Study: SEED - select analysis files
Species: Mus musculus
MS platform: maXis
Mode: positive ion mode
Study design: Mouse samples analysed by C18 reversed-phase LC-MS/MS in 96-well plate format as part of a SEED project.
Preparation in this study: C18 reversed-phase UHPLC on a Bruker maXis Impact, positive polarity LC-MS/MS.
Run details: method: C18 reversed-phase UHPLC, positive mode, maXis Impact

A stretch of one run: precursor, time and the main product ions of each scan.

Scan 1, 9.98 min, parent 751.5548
MAJOR (> 20 %):
87.0460,203.1324
MINOR (≤ 20 %):
88.0512,99.0833,115.0837,117.0938,145.0900,157.1244,175.1391,200.1259,204.1350,229.1481,233.1823,261.1734,319.2161,417.2529,457.2796,475.2918,591.3772,649.4207,733.5046,749.4796

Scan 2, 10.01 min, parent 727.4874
MAJOR (> 20 %):
87.0457,724.8286,725.1652,725.4960,725.8376,727.4875
MINOR (≤ 20 %):
203.1327,226.9552,550.7928,690.4868,709.8276,725.4088

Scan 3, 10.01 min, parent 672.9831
MAJOR (> 20 %):
115.0806,157.1263,352.8463,652.4512,669.4383,669.9411,670.4478
MINOR (≤ 20 %):
87.0458,158.9664,203.1334,371.2523,512.7667,670.9629

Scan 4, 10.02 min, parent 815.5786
MAJOR (> 20 %):
815.5783
MINOR (≤ 20 %):
99.0815,117.0929,118.0946,175.1386,186.1323,215.1508,226.9596,233.1813,505.3482,563.3929,621.4241,679.4675,680.4760,737.5234

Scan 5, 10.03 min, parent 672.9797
MAJOR (> 20 %):
87.0462,99.0818,117.0928,157.1260,652.4641,669.4432,669.9482,670.4501,670.9418
MINOR (≤ 20 %):
115.0782,215.1683,295.1974,352.8386,384.7776,411.2797,429.2905,444.7845,487.3329,646.4347,652.9798,669.8929

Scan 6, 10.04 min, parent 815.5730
MAJOR (> 20 %):
815.5736
MINOR (≤ 20 %):
81.0322,99.0821,115.0778,117.0937,157.1045,175.1367,186.1293,215.1499,233.1828,331.2240,389.2585,447.3039,505.3506,563.3911,679.4688,795.5545,813.5777,814.0453

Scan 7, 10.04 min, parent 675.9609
MAJOR (> 20 %):
157.1268,675.9616
MINOR (≤ 20 %):
87.0472,99.0814,215.1718,430.2973,631.4163,640.4144,652.4585,652.9552

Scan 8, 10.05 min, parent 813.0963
MAJOR (> 20 %):
87.0436,117.0938,157.1050,157.1263,175.1403,186.1275,215.1503,226.9547,233.1774,291.2221,389.2584,447.3018,505.3443,563.3875,564.3911,621.4241,811.5566

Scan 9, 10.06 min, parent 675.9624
MAJOR (> 20 %):
675.9623
MINOR (≤ 20 %):
87.0462,90.9787,99.0842,115.0779,157.1250,158.1302,215.1669,226.9592,284.8185,357.2795,358.2942,607.4287,631.4163,652.4598,652.9567,653.4559

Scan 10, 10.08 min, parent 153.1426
MAJOR (> 20 %):
153.1421
MINOR (≤ 20 %):
96.0849,111.0964,125.1101

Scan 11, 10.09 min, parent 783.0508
MAJOR (> 20 %):
87.0460,117.0917,200.1261,203.1333,779.5335
MINOR (≤ 20 %):
115.0768,145.0897,158.9646,226.9574,229.1543,233.1804,261.1720,262.1763,429.2924,475.2949,698.4681,725.4977,762.5234,780.5629,783.0486

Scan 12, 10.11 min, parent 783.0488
MAJOR (> 20 %):
87.0459,203.1328
MINOR (≤ 20 %):
99.0818,115.0804,117.0945,145.0908,175.1352,200.1252,204.1350,216.9269,226.9555,229.1485,233.1780,261.1758,319.2157,417.2533,531.3232,533.3364,762.5253,763.5289,765.5049,779.5380

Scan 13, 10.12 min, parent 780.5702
MAJOR (> 20 %):
87.0463,175.1373,200.1263,203.1323,261.1763
MINOR (≤ 20 %):
88.0504,99.0816,117.0936,145.0868,157.1263,204.1343,226.9589,229.1454,233.1772,319.2167,341.2050,399.2442,417.2550,573.3644,649.4194,762.5262,778.5216

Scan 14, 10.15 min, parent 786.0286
MAJOR (> 20 %):
87.0459,786.0304
MINOR (≤ 20 %):
81.0334,88.0502,145.0889,200.1263,203.1322,229.1468,261.1755,319.2152,341.2032,417.2550,475.2935,533.3472,591.3760,649.4189,762.5258,763.0343,765.5160,783.0535,783.5517,784.0654

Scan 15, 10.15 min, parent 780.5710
MAJOR (> 20 %):
87.0467,203.1316
MINOR (≤ 20 %):
117.0933,145.0889,157.1251,175.1393,200.1270,204.1355,229.1485,233.1776,255.1594,261.1753,319.2178,341.2011,417.2599,475.2942,533.3480,591.3839,649.4224,707.4735,762.5327,765.5172

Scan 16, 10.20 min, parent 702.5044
MAJOR (> 20 %):
90.9789,99.0817,117.0951,157.1245,226.9568,265.2818,282.2880,652.4570,681.4869,681.9972,698.9625,699.4639,699.9694
MINOR (≤ 20 %):
215.1669,362.9331,700.4756

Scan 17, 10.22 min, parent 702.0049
MAJOR (> 20 %):
99.0828,157.1261,158.9685,177.1216,215.1687,226.9569,698.4667,698.9665,699.4626
MINOR (≤ 20 %):
90.9803,117.0930,158.1283,273.2069,353.2370,371.2487,429.3424,564.5094,681.4834,681.9808,682.4822,699.4091,699.9609

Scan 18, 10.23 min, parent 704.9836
MAJOR (> 20 %):
704.9828
MINOR (≤ 20 %):
99.0824,115.0782,157.1257,158.9680,215.1695,216.9279,226.9574,429.2876,429.3425,487.3295,681.4736,681.9832

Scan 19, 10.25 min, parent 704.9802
MAJOR (> 20 %):
704.9844
MINOR (≤ 20 %):
87.0459,99.0781,115.0781,157.1269,158.9663,177.1231,226.9564,371.2468,429.2874,430.3472,681.4816,682.4962

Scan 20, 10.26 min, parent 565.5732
MAJOR (> 20 %):
158.9683,226.9563,282.2848,299.3121,310.3181,311.3205
MINOR (≤ 20 %):
90.9786,281.3020,283.2882,300.3176,309.3358,327.3436,328.3454,429.3402,430.3434,562.3380,563.3505,563.3862,565.5760

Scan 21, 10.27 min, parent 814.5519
MAJOR (> 20 %):
87.0461,814.5486
MINOR (≤ 20 %):
81.0318,88.0480,145.0885,200.1272,203.1310,204.1336,216.9271,229.1443,261.1720,319.2193,341.2035,417.2511,457.2813,475.2965,707.4772,791.5511,812.0756,812.5700

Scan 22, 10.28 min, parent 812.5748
MAJOR (> 20 %):
87.0459,203.1324
MINOR (≤ 20 %):
81.0321,117.0935,145.0905,175.1369,200.1261,204.1367,226.9561,229.1480,233.1814,258.1700,261.1735,319.2160,341.2013,417.2549,475.2929,515.3482,591.3804,649.4268,765.5112,792.0497

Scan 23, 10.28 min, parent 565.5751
MAJOR (> 20 %):
282.2857,299.3119,310.3159
MINOR (≤ 20 %):
90.9787,158.9668,184.8873,226.9557,281.2989,283.2867,284.8228,300.3154,309.3306,311.3197,327.3454,328.3497,429.3398,430.3434,516.3334,562.3444,563.3541,563.3897,565.5750

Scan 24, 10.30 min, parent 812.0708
MAJOR (> 20 %):
87.0460,203.1311
MINOR (≤ 20 %):
81.0321,115.0766,117.0929,145.0889,157.1247,175.1373,200.1252,204.1352,229.1465,233.1796,258.1660,261.1762,319.2166,341.2010,417.2614,475.2990,533.3386,707.4648,791.5479,812.0663

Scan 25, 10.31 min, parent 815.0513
MAJOR (> 20 %):
87.0458,815.0521
MINOR (≤ 20 %):
81.0322,99.0836,145.0890,200.1251,203.1329,229.1465,258.1682,261.1749,319.2193,341.1992,417.2526,457.2888,475.3011,591.3712,707.4701,765.5048,791.5610,792.0623,812.0732,812.5726

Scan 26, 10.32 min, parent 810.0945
MAJOR (> 20 %):
87.0462,203.1333
MINOR (≤ 20 %):
88.0482,117.0923,145.0883,157.1270,175.1345,200.1250,204.1339,233.1803,261.1762,319.2157,341.1954,417.2528,515.3248,533.3387,649.4415,707.4639,765.5029,791.5355,806.5532,807.5295

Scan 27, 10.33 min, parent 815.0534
MAJOR (> 20 %):
87.0463,815.0519
MINOR (≤ 20 %):
81.0341,88.0486,99.0833,145.0898,200.1256,203.1334,229.1466,261.1759,319.2173,341.1984,417.2523,475.2946,533.3369,591.3805,649.4339,707.4702,791.5434,792.0471,812.0789,812.5813

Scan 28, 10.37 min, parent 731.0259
MAJOR (> 20 %):
157.1244,226.9593,727.4777,727.9869,728.4886
MINOR (≤ 20 %):
87.0472,99.0818,158.1283,158.9707,175.0353,175.1380,233.1835,466.7414,698.9693,699.4611,728.9918,729.5064

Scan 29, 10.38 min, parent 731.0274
MAJOR (> 20 %):
99.0846,157.1258,226.9554,727.4843,727.9850,728.4890,729.0035
MINOR (≤ 20 %):
101.0969,115.0770,117.0966,158.1301,158.9580,175.1372,177.1252,206.1442,215.1683,273.2126,320.8694,429.2945,710.4891,710.9927,729.5134

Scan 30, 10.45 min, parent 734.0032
MAJOR (> 20 %):
734.0048
MINOR (≤ 20 %):
87.0470,90.9789,99.0824,157.1267,158.9666,177.1226,206.1428,216.9280,226.9568,371.2426,429.2877,710.5022,711.0132,731.4549,732.1720

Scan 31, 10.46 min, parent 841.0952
MAJOR (> 20 %):
87.0462,200.1272,203.1327
MINOR (≤ 20 %):
81.0318,117.0940,145.0891,175.1359,216.9281,226.9539,229.1454,233.1807,258.1683,261.1739,319.2138,341.2066,362.9276,417.2544,475.2962,533.3414,573.3627,820.5698,841.1011

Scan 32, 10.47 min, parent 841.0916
MAJOR (> 20 %):
87.0461,203.1330
MINOR (≤ 20 %):
81.0306,88.0485,117.0932,145.0886,157.1281,175.1385,200.1261,226.9548,229.1478,233.1791,258.1708,261.1750,319.2181,341.2005,417.2511,475.3001,533.3351,765.5101,823.5566,841.0875

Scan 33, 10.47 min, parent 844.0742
MAJOR (> 20 %):
844.0723
MINOR (≤ 20 %):
81.0316,87.0457,145.0883,157.1265,200.1256,203.1320,226.9528,229.1494,258.1680,261.1774,319.2191,341.2003,399.2433,417.2515,475.2964,533.3430,765.5105,820.5670,841.0905,841.5934,842.1013

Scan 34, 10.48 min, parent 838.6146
MAJOR (> 20 %):
87.0456,145.0891,203.1312
MINOR (≤ 20 %):
88.0505,99.0835,117.0930,175.1371,200.1264,226.9563,229.1485,233.1809,255.1598,261.1731,319.2174,341.2002,399.2355,417.2556,475.3023,515.3273,533.3362,649.4325,823.5446

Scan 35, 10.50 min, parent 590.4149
MAJOR (> 20 %):
587.5569,588.5643,590.4117
MINOR (≤ 20 %):
158.9668,184.8951,216.9280,226.9561,252.8812,309.3344,310.3119,587.3835,587.4638,588.3950,588.8980

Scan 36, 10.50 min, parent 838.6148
MAJOR (> 20 %):
87.0461,203.1325
MINOR (≤ 20 %):
88.0511,99.0824,117.0932,145.0889,157.1247,175.1357,200.1256,216.9258,226.9560,229.1455,233.1821,258.1662,261.1760,319.2193,341.2064,359.2108,417.2548,475.3049,707.4613,823.5518

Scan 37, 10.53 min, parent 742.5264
MAJOR (> 20 %):
87.0465,117.0945,145.0896,203.1360,216.9290,233.1791,258.1678,261.1747,359.2115,471.3431,539.3732,578.5142
MINOR (≤ 20 %):
158.9662,229.1463,341.2067,417.2538,729.1841

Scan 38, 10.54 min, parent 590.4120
MAJOR (> 20 %):
587.5568,588.5616,590.4113
MINOR (≤ 20 %):
80.9477,90.9793,158.9687,216.9270,218.9231,226.9551,352.9024,447.2982,587.4536,587.5012,588.3939,588.8943

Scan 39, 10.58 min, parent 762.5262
MAJOR (> 20 %):
762.5250
MINOR (≤ 20 %):
87.0460,99.0824,107.9695,115.0781,117.0957,157.1248,158.1296,158.9687,177.1223,206.1450,215.1717,216.9270,218.9238,226.9549,353.2347,371.2462,429.2896,727.4821,739.5231,740.0309,744.8661

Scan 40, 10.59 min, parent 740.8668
MAJOR (> 20 %):
87.0456,200.1240,203.1313,229.1443
MINOR (≤ 20 %):
88.0483,145.0879,157.1253,175.1398,216.9288,226.9558,261.1720,319.2188,341.1940,417.2551,475.2986,533.3484,707.4669,737.5154,738.5074

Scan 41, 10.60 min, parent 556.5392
MAJOR (> 20 %):
266.2891,284.3000,285.3033,520.5161,538.5284,539.5285
MINOR (≤ 20 %):
83.0880,90.9782,95.0878,216.9276,226.9547,254.2537,254.2899,267.2869,270.2855,302.3132,308.3030,502.5056,521.5259,540.5350,553.3567,556.5391

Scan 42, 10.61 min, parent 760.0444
MAJOR (> 20 %):
99.0825,157.1263,226.9538,756.5005,757.0065,757.5047,758.0151
MINOR (≤ 20 %):
115.0777,117.0940,175.1360,215.1648,233.1859,371.2479,429.2914,545.3754,733.9969,739.5167,740.0184,756.9193,758.5124

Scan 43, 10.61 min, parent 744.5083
MAJOR (> 20 %):
87.0466,578.5209,744.5064
MINOR (≤ 20 %):
145.0891,200.1284,203.1316,216.9265,226.9567,229.1461,233.1776,261.1741,341.2074,359.2079,417.2485,471.3558,475.2970,533.3385,579.5212,684.9665,729.1746,741.4959,742.5059

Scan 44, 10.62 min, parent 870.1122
MAJOR (> 20 %):
87.0460,200.1252,203.1314,870.1055
MINOR (≤ 20 %):
81.0341,88.0500,115.0793,117.0929,145.0887,175.1353,226.9534,229.1489,233.1796,261.1765,291.2241,417.2509,475.2979,578.5202,785.5195,786.0364,849.5831,867.6324

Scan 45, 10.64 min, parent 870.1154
MAJOR (> 20 %):
87.0460,203.1318
MINOR (≤ 20 %):
81.0333,88.0507,99.0835,117.0926,118.0977,145.0894,157.1264,175.1381,200.1265,204.1368,226.9559,229.1454,233.1788,261.1740,309.2827,319.2171,417.2528,475.2901,823.5521,870.1129

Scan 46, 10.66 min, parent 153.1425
MAJOR (> 20 %):
153.1421
MINOR (≤ 20 %):
92.0617,96.0833,98.0855,111.0941,125.1073

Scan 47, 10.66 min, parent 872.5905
MAJOR (> 20 %):
87.0459,872.5924
MINOR (≤ 20 %):
81.0341,99.0824,145.0890,157.1258,200.1268,203.1325,226.9584,229.1473,258.1678,261.1754,319.2181,341.1988,417.2491,475.2932,515.3250,533.3422,591.3868,823.5537,870.1060,870.6180

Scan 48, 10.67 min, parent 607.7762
MAJOR (> 20 %):
87.0446,175.1436,200.9549,216.9304,226.9557,233.1752,299.3164,310.3200,327.3446,380.2484,409.2736,505.3396,588.3964,604.4235,605.4064

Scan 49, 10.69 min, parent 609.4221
MAJOR (> 20 %):
609.4254
MINOR (≤ 20 %):
87.0461,117.0927,200.9592,206.8955,226.9576,282.2848,299.3134,310.3136,389.2532,447.3036,467.3155,563.3817

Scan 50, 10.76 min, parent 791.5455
MAJOR (> 20 %):
791.5453
MINOR (≤ 20 %):
87.0458,99.0821,157.1266,158.9696,177.1216,216.9245,218.9240,226.9584,352.8983,420.8900,429.2996,762.5068,789.0676,789.5630

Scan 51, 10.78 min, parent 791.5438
MAJOR (> 20 %):
791.5469
MINOR (≤ 20 %):
87.0458,99.0824,157.1252,158.9687,206.1427,215.1664,216.9273,226.9556,235.1635,352.9065,371.2481,411.2782,769.0430,789.0702,789.5731

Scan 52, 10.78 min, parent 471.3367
MAJOR (> 20 %):
471.3365
MINOR (≤ 20 %):
90.9785

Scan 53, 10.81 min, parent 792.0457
MAJOR (> 20 %):
792.0471
MINOR (≤ 20 %):
115.0773,157.1244,158.9697,177.1241,206.1451,215.1650,216.9259,218.9288,226.9536,420.9005,430.2864,485.3786,610.5924,768.5402,789.5695,790.0836,790.4569

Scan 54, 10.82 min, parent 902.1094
MAJOR (> 20 %):
87.0457,902.1132
MINOR (≤ 20 %):
81.0328,88.0503,99.0801,117.0916,145.0894,157.1255,200.1260,203.1310,204.1355,226.9559,233.1838,261.1722,319.2159,341.2018,399.2452,899.1365,899.3056,899.6379,899.9769,900.1320

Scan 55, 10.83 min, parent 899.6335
MAJOR (> 20 %):
87.0461,117.0948,200.1255,203.1310,261.1743,899.6303
MINOR (≤ 20 %):
81.0307,145.0890,157.1231,175.1360,204.1373,226.9529,229.1452,233.1755,258.1675,319.2247,359.2065,399.2401,417.2561,429.2914,475.2975,592.5474

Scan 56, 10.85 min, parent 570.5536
MAJOR (> 20 %):
266.2880,268.2694,284.2991,534.5305,552.5417,553.5470
MINOR (≤ 20 %):
123.1210,251.2380,254.2894,267.2933,269.2752,280.3056,285.3024,298.3134,302.3096,310.2778,326.3104,516.5215,535.5371,554.5464,567.8733,570.5602

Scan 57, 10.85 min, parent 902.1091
MAJOR (> 20 %):
87.0465,902.1120
MINOR (≤ 20 %):
81.0312,117.0938,145.0890,157.1270,200.1247,203.1313,226.9554,229.1474,261.1743,309.2824,319.2182,341.2010,359.2085,649.4220,899.1321,899.2944,899.6302,900.1191,900.1660,900.2908

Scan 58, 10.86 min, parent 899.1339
MAJOR (> 20 %):
87.0456,200.1261,203.1332,899.1331
MINOR (≤ 20 %):
115.0788,117.0939,145.0889,157.1268,175.1334,204.1322,226.9566,229.1445,233.1736,255.1556,261.1750,319.2166,417.2520,457.2829,475.2995,533.3349,591.3823,896.6488

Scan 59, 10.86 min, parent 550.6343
MAJOR (> 20 %):
550.6357
MINOR (≤ 20 %):
158.9669,226.9592,298.3415,486.3695

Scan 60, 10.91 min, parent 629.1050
MAJOR (> 20 %):
629.1040
MINOR (≤ 20 %):
80.9511,90.9800,99.0813,158.9670,175.1400,216.1457,218.9199,226.9546,283.2722,331.2145,447.3015,563.3812,603.4177,621.4244,622.4307,626.4225

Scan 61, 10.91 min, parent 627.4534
MAJOR (> 20 %):
90.9775,99.0818,117.0931,158.9686,175.1351,216.9267,226.9573,302.2186,352.8103,389.2598,409.2705,467.8226,505.3354,621.4284,624.0377,625.3178,625.9250

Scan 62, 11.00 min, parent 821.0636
MAJOR (> 20 %):
821.0669
MINOR (≤ 20 %):
87.0463,99.0819,101.0990,117.0951,157.1261,158.1257,158.9701,177.1220,200.1273,206.1456,215.1701,216.9263,226.9560,352.9046,429.2867,568.3801,764.5193,785.5277,797.5800,799.5646,818.5953

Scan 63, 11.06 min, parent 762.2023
MAJOR (> 20 %):
87.0457,117.0922,200.1243,203.1321,226.9553
MINOR (≤ 20 %):
81.0307,115.0742,158.9673,216.9276,229.1472,294.9401,352.8049,352.9067,420.8964,452.2957,475.2963,499.3704,727.4704,748.5192
